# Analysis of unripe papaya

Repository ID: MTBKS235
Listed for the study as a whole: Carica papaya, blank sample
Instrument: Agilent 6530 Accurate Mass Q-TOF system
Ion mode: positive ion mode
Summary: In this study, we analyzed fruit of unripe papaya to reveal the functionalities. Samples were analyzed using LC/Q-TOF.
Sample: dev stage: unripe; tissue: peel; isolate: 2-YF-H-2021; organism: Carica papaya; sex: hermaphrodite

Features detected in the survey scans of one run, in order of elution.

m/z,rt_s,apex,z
139.965,422,1.7e3,-
154.966,422,1.2e3,-
186.959,424,1.8e3,-
191.956,424,1.3e3,-
249.995,425,2.0e3,-
172.970,425,1.2e3,-
114.982,426,1.7e3,-
172.974,428,1.3e3,-
191.952,428,1.4e3,-
100.933,429,1.2e3,-
98.977,429,1.5e3,-
176.932,432,2.1e3,-
100.934,433,1.4e3,-
156.971,433,1.2e3,-
191.953,433,1.3e3,-
186.961,434,1.6e3,-
109.944,434,1.4e3,-
131.930,435,1.6e3,-
112.960,435,1.3e3,-
159.969,435,1.3e3,-
77.501,436,1.2e3,-
122.053,437,2.7e3,-
111.984,437,1.4e3,-
172.972,437,1.3e3,-
143.959,437,1.2e3,-
98.983,439,1.4e3,-
131.930,439,1.5e3,-
249.995,440,2.1e3,-
186.963,440,1.6e3,-
176.027,442,1.2e3,-
176.930,443,2.1e3,-
172.967,443,1.3e3,-
220.117,444,2.8e3,-
133.068,444,1.6e3,-
182.983,444,3.0e3,-
149.044,444,2.3e3,-
199.999,444,1.8e3,-
116.053,444,1.2e3,-
159.968,444,1.2e3,-
156.971,444,1.2e3,-
112.957,444,1.8e3,-
142.962,444,2.0e3,-
176.932,444,1.9e3,-
114.982,445,1.8e3,-
191.954,445,1.6e3,-
139.965,446,1.6e3,-
186.957,447,1.6e3,-
176.930,448,2.2e3,-
134.060,448,1.8e3,-
121.138,450,1.6e3,-
139.968,450,1.5e3,-
143.960,451,1.2e3,-
172.973,451,1.2e3,-
140.955,451,2.1e3,-
176.026,452,1.2e3,-
98.979,452,1.4e3,-
186.964,453,1.2e3,-
156.970,455,1.2e3,-
142.963,455,1.7e3,-
109.945,455,1.4e3,-
140.954,455,2.0e3,-
159.969,456,1.2e3,-
186.958,458,1.6e3,-
98.976,458,1.2e3,-
111.984,459,1.3e3,-
149.045,460,1.7e3,-
100.935,462,1.2e3,-
122.053,462,2.7e3,-
142.962,463,1.6e3,-
959.964,464,1.8e3,-
116.053,465,1.2e3,-
142.962,465,1.9e3,-
143.959,465,1.3e3,-
98.979,465,1.2e3,-
199.998,466,1.6e3,-
156.972,466,1.2e3,-
176.025,466,1.2e3,-
159.970,467,1.4e3,-
139.965,468,1.7e3,-
186.959,468,1.7e3,-
87.927,469,1.6e3,-
199.999,470,1.8e3,-
131.930,470,1.5e3,-
172.972,470,1.4e3,-
98.976,471,1.5e3,-
156.967,471,1.2e3,-
176.930,472,2.0e3,-
100.933,472,1.2e3,-
87.925,472,2.1e3,-
99.969,472,1.3e3,-
116.978,472,1.2e3,-
159.966,473,1.4e3,-
140.957,473,1.8e3,-
98.978,474,1.2e3,-
89.940,474,1.2e3,-
186.963,474,1.3e3,-
70.957,476,1.3e3,-
99.926,477,1.1e3,-
186.958,477,1.2e3,-
121.139,478,1.6e3,-
117.935,479,2.0e3,-
122.053,479,2.6e3,-
109.943,480,1.2e3,-
186.960,480,1.3e3,-
124.962,482,1.2e3,-
186.963,483,1.2e3,-
154.967,483,1.3e3,-
159.969,483,1.2e3,-
140.955,483,2.3e3,-
142.962,484,1.9e3,-
156.969,484,1.2e3,-
186.960,486,1.6e3,-
143.961,487,1.2e3,-
186.964,487,1.2e3,-
156.970,487,1.2e3,-
98.981,488,1.4e3,-
139.965,489,1.7e3,-
191.954,489,1.3e3,-
140.957,489,1.9e3,-
112.957,490,1.8e3,-
172.972,491,1.4e3,-
176.025,491,1.3e3,-
100.936,491,1.3e3,-
59.050,492,1.6e3,-
99.968,493,1.2e3,-
154.966,494,1.3e3,-
186.959,494,1.6e3,-
143.959,494,1.3e3,-
959.964,495,2.2e3,-
131.930,496,1.4e3,-
133.067,497,1.5e3,-
186.961,499,1.4e3,-
99.928,500,1.2e3,-
142.962,502,1.8e3,-
139.968,502,1.2e3,-
117.935,502,1.9e3,-
140.954,503,2.0e3,-
143.960,504,1.4e3,-
186.963,506,1.3e3,-
172.974,506,1.2e3,-
156.970,507,1.2e3,-
186.960,508,1.5e3,-
154.966,508,1.3e3,-
249.995,509,2.0e3,-
98.974,509,1.2e3,-
959.964,510,1.8e3,-
139.965,510,1.7e3,-
130.964,511,2.6e3,-
98.978,511,1.4e3,-
131.931,512,1.3e3,-
87.927,512,1.3e3,-
140.958,513,1.7e3,-
191.955,513,1.2e3,-
133.068,513,1.4e3,-
186.963,514,1.4e3,-
139.968,514,1.6e3,-
133.067,516,1.6e3,-
98.982,517,1.5e3,-
176.027,517,1.2e3,-
172.969,517,1.2e3,-
130.966,519,2.8e3,-
112.957,519,1.9e3,-
139.964,519,1.7e3,-
122.053,519,3.0e3,-
98.976,520,1.3e3,-
159.969,520,1.6e3,-
98.979,521,1.5e3,-
154.966,521,1.2e3,-
142.961,522,2.0e3,-
172.972,524,1.4e3,-
149.043,524,1.7e3,-
191.954,525,1.3e3,-
142.964,525,1.7e3,-
100.933,527,1.2e3,-
116.978,527,1.3e3,-
186.961,529,1.6e3,-
172.975,530,1.2e3,-
131.930,531,1.8e3,-
98.978,531,1.5e3,-
87.925,531,1.9e3,-
116.054,531,1.2e3,-
154.966,531,1.2e3,-
142.961,532,2.3e3,-
143.960,532,1.3e3,-
100.933,532,1.3e3,-
156.972,533,1.2e3,-
959.964,534,1.9e3,-
200.001,534,1.7e3,-
186.965,534,1.7e3,-
114.982,534,1.9e3,-
139.964,534,1.5e3,-
139.967,535,1.4e3,-
100.936,536,1.3e3,-
172.974,536,1.3e3,-
186.958,537,1.6e3,-
159.969,537,1.3e3,-
139.967,538,1.3e3,-
186.962,538,1.9e3,-
172.969,538,1.3e3,-
139.966,539,2.0e3,-
140.955,540,2.4e3,-
140.957,540,1.9e3,-
154.966,541,1.5e3,-
159.968,542,1.3e3,-
99.926,542,1.2e3,-
249.995,543,2.0e3,-
98.977,543,1.5e3,-
116.053,543,1.3e3,-
100.935,545,1.3e3,-
98.981,546,1.2e3,-
114.982,547,1.7e3,-
191.954,547,1.4e3,-
99.968,548,1.3e3,-
186.960,548,1.3e3,-
249.997,550,2.1e3,-
186.965,551,1.2e3,-
116.053,553,1.4e3,-
100.934,554,1.3e3,-
186.961,554,1.7e3,-
143.960,554,1.6e3,-
249.993,554,1.9e3,-
172.971,555,1.2e3,-
98.973,555,1.2e3,-
159.970,556,1.3e3,-
176.026,556,1.3e3,-
172.974,558,1.2e3,-
189.968,558,1.2e3,-
121.139,559,1.5e3,-
172.973,561,1.2e3,-
159.969,562,1.3e3,-
112.956,562,1.7e3,-
186.961,564,1.6e3,-
116.052,564,1.4e3,-
139.966,564,1.5e3,-
121.138,565,1.6e3,-
694.139,565,1.3e3,-
139.968,566,1.5e3,-
109.943,567,1.2e3,-
142.962,567,2.3e3,-
154.967,568,1.3e3,-
156.970,568,1.2e3,-
100.934,569,1.4e3,-
139.964,569,1.7e3,-
122.055,570,2.7e3,-
186.963,570,1.3e3,-
139.965,571,1.7e3,-
122.053,573,2.8e3,-
959.964,574,1.7e3,-
159.969,574,1.3e3,-
143.960,575,1.3e3,-
100.935,576,1.2e3,-
114.982,577,2.0e3,-
100.938,577,1.2e3,-
112.958,577,1.8e3,-
140.955,578,2.3e3,-
694.138,578,1.3e3,-
139.968,579,1.4e3,-
111.984,579,1.3e3,-
112.955,580,1.3e3,-
172.974,580,1.2e3,-
959.964,582,2.0e3,-
191.954,582,1.9e3,-
99.968,582,1.3e3,-
186.960,583,1.4e3,-
140.956,584,2.3e3,-
98.975,585,1.2e3,-
154.965,586,1.4e3,-
159.970,586,1.2e3,-
112.957,586,1.5e3,-
98.980,588,1.5e3,-
139.963,589,1.9e3,-
154.971,589,1.3e3,-
131.930,590,1.5e3,-
143.959,590,1.7e3,-
191.954,590,1.6e3,-
112.960,590,1.2e3,-
100.936,591,1.2e3,-
139.965,593,1.6e3,-
98.979,595,1.5e3,-
99.926,595,1.2e3,-
176.930,596,2.7e3,-
186.960,597,1.5e3,-
133.067,597,1.8e3,-
204.982,597,1.4e3,-
116.053,598,1.6e3,-
99.968,598,1.4e3,-
959.964,598,2.0e3,-
130.925,598,1.2e3,-
140.955,599,2.3e3,-
172.970,603,1.2e3,-
204.983,603,1.2e3,-
121.139,603,1.8e3,-
122.053,604,2.8e3,-
204.985,605,1.2e3,-
156.972,605,1.2e3,-
154.967,606,1.2e3,-
157.966,606,2.5e3,-
139.966,606,1.7e3,-
186.960,606,1.5e3,-
98.980,606,1.3e3,-
176.929,607,2.5e3,-
100.935,607,1.4e3,-
130.925,608,1.3e3,-
131.931,608,1.5e3,-
186.964,609,1.3e3,-
100.938,610,1.2e3,-
139.963,610,1.6e3,-
111.984,611,1.5e3,-
186.959,612,1.4e3,-
156.970,614,1.2e3,-
191.954,614,1.8e3,-
100.933,614,1.2e3,-
99.968,615,1.4e3,-
186.965,616,1.2e3,-
139.966,618,1.9e3,-
186.960,618,1.3e3,-
59.050,619,1.2e3,-
189.964,619,1.2e3,-
249.995,620,2.7e3,-
100.936,620,1.3e3,-
140.955,620,2.6e3,-
143.959,620,2.0e3,-
959.963,620,2.1e3,-
184.987,621,1.2e3,-
99.969,622,1.4e3,-
98.974,622,1.2e3,-
189.968,623,1.4e3,-
159.970,623,1.3e3,-
204.984,624,1.6e3,-
121.138,624,1.6e3,-
140.955,625,2.3e3,-
99.927,627,1.2e3,-
100.935,627,1.1e3,-
694.139,627,1.2e3,-
137.963,628,1.2e3,-
186.959,628,1.2e3,-
100.934,631,1.2e3,-
112.957,632,1.6e3,-
156.971,633,1.2e3,-
154.968,634,1.2e3,-
111.984,634,1.2e3,-
114.984,635,1.5e3,-
99.925,638,1.3e3,-
98.976,639,1.5e3,-
191.952,640,1.7e3,-
184.984,641,1.2e3,-
142.962,641,1.9e3,-
99.968,641,1.3e3,-
114.983,641,1.8e3,-
186.962,641,1.5e3,-
959.964,642,2.2e3,-
204.982,643,1.2e3,-
204.986,644,1.2e3,-
131.930,645,1.4e3,-
139.963,645,1.7e3,-
100.936,645,1.1e3,-
98.972,647,1.3e3,-
122.053,647,3.0e3,-
140.955,647,2.6e3,-
159.970,648,1.2e3,-
142.963,648,1.7e3,-
156.970,648,1.3e3,-
249.998,649,2.2e3,-
117.935,649,1.7e3,-
189.966,651,1.3e3,-
130.925,652,1.3e3,-
154.968,652,1.2e3,-
204.984,652,1.2e3,-
172.971,653,1.2e3,-
139.966,654,1.8e3,-
143.961,654,1.3e3,-
156.972,654,1.4e3,-
186.961,655,1.4e3,-
191.953,655,1.8e3,-
98.977,655,1.2e3,-
176.028,655,1.2e3,-
140.955,657,2.4e3,-
112.957,659,1.9e3,-
131.930,660,1.6e3,-
186.961,660,1.6e3,-
189.967,660,1.2e3,-
98.978,660,1.2e3,-
111.983,661,1.2e3,-
159.971,661,1.2e3,-
204.983,663,1.5e3,-
199.999,663,2.3e3,-
99.968,663,1.4e3,-
131.928,663,1.2e3,-
142.962,664,2.2e3,-
139.963,664,1.8e3,-
117.933,664,1.6e3,-
176.025,664,1.2e3,-
154.969,664,1.2e3,-
182.981,664,2.8e3,-
112.959,664,1.7e3,-
159.969,664,1.2e3,-
186.962,664,1.4e3,-
172.970,665,1.2e3,-
142.964,665,2.0e3,-
156.971,666,1.2e3,-
